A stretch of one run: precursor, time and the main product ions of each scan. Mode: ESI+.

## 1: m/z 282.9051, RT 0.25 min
277.908 22
259.898 37
237.029 10
189.007 48
177.007 24
170.997 75
162.113 12
158.997 46
146.997 12
137.971 33
134.997 10
128.986 33
119.961 26
116.986 38
110.975 22
101.950 51
98.975 64
84.960 100

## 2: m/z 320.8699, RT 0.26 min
310.910 18
303.066 5
302.930 45
292.900 58
284.919 25
275.912 10
274.890 5
257.901 16
237.140 5
227.881 5
137.971 20
119.960 28
102.970 10
101.950 52
84.960 100
83.968 4
69.070 4

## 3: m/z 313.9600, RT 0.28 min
285.940 14
267.929 68
249.918 18
149.060 100
105.034 16
102.970 5
84.960 40

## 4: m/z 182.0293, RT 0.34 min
165.055 5
160.014 10
159.969 16
159.013 100
158.017 7
156.998 7
144.998 11
141.959 14
136.076 7
131.974 29
130.982 14
123.044 6
116.966 13
113.964 64
90.948 4
72.937 8

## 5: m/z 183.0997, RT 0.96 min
183.099 20
165.091 4
159.969 21
141.959 17
137.096 3
131.974 42
125.060 4
123.080 4
123.044 5
113.964 100
105.034 4
95.086 3
95.049 4
90.948 6
72.937 13
56.943 3

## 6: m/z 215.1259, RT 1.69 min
215.126 100
204.933 8
203.030 2
194.949 2
186.923 2
181.086 3
176.939 14
167.882 2
158.928 4
157.026 19
102.970 3
102.914 2
99.044 2
86.060 2
84.960 13
83.049 2
81.032 1
60.975 1

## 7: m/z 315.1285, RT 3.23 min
150.063 12
149.060 100
105.034 14

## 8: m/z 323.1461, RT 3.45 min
323.147 100
242.236 4
236.207 5
191.118 5
188.120 5
140.083 4
128.954 5
87.044 6
86.893 5
80.948 5
79.113 4
59.050 7

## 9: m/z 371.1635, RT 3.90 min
371.163 100
342.147 4
140.069 5
133.035 4
124.087 43
90.977 17
88.868 3

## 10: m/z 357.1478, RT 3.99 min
357.148 100
288.922 13
220.935 43
148.811 6
98.091 6
90.977 68

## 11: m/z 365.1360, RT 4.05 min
365.136 100
221.783 4
90.977 13
84.998 3
80.948 4
73.012 3

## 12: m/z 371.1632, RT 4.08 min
371.164 100
290.694 2
283.263 5
140.068 3
125.091 3
124.087 27
90.977 11

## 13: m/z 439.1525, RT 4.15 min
372.169 24
371.163 100
158.964 9
90.977 31
89.060 7
80.948 6
79.920 4
53.930 4

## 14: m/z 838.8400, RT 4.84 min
800.095 6
793.291 6
362.927 9
310.303 5
226.952 100
207.124 5
175.827 5
158.964 51
132.010 5
121.837 4
90.977 46
86.878 4
73.029 5

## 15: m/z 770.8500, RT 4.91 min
686.506 5
362.929 18
294.941 4
226.952 100
158.965 59
90.977 55

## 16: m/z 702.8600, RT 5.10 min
362.927 12
294.939 4
226.952 100
158.964 55
90.977 55
89.060 3

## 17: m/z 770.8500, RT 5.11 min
699.520 4
362.926 14
337.839 3
227.956 4
226.952 100
163.198 3
158.964 57
90.977 55
60.992 3

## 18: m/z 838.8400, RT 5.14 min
520.627 5
517.428 5
362.927 20
276.243 5
259.003 4
226.952 100
158.964 52
135.078 4
111.915 4
90.977 47
72.007 4
59.050 8

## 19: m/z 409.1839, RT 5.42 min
204.088 22
173.119 10
172.116 100
117.057 4
116.053 79
89.042 5
59.991 20
57.070 42
55.055 5

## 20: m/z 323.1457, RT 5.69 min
323.148 100
305.249 11
148.028 6
123.117 6
99.044 6
95.086 9
90.911 6
87.044 12
72.890 6
71.086 8
67.054 4
59.050 10
57.071 8

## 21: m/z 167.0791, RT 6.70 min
167.080 37
150.067 3
149.071 3
125.091 7
125.082 14
125.071 11
124.087 100
88.048 4
87.044 56
84.044 4

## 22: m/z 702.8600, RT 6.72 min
585.301 7
519.525 7
451.966 7
419.497 7
362.926 8
226.952 100
158.964 66
118.128 6
90.977 45
87.965 6
67.013 6

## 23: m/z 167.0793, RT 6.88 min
167.079 35
125.091 5
125.082 15
125.071 7
124.087 100
88.048 3
87.044 56
84.045 3

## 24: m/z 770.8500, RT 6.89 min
362.927 26
242.271 6
226.952 100
210.940 7
161.159 7
158.964 56
90.977 58

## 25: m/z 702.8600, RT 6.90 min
430.920 4
395.038 3
394.340 3
362.928 7
226.952 100
224.261 3
158.964 46
101.993 3
90.977 54

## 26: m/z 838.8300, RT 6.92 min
675.879 7
499.195 8
391.392 7
226.952 100
158.965 37
149.819 6
129.035 7
90.977 39
53.001 5

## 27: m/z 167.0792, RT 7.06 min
167.080 31
125.091 9
125.082 13
125.071 8
124.087 100
87.044 48
84.044 4

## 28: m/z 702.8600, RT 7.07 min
362.926 14
226.952 100
158.964 54
90.977 42

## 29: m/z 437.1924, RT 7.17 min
437.193 100
260.072 6
158.965 7
148.982 14
90.977 9
89.060 11
81.070 5
80.948 8
57.070 9

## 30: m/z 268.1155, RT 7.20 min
268.115 24
208.095 5
194.079 5
187.116 12
186.113 100
173.100 6
172.097 71
158.964 18
132.987 6
102.063 3
101.060 62
98.984 5
90.977 67
87.044 54
73.029 3

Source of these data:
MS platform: Q Exactive
Study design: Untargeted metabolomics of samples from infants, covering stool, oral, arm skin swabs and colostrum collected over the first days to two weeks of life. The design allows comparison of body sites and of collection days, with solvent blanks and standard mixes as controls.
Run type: blank
Method: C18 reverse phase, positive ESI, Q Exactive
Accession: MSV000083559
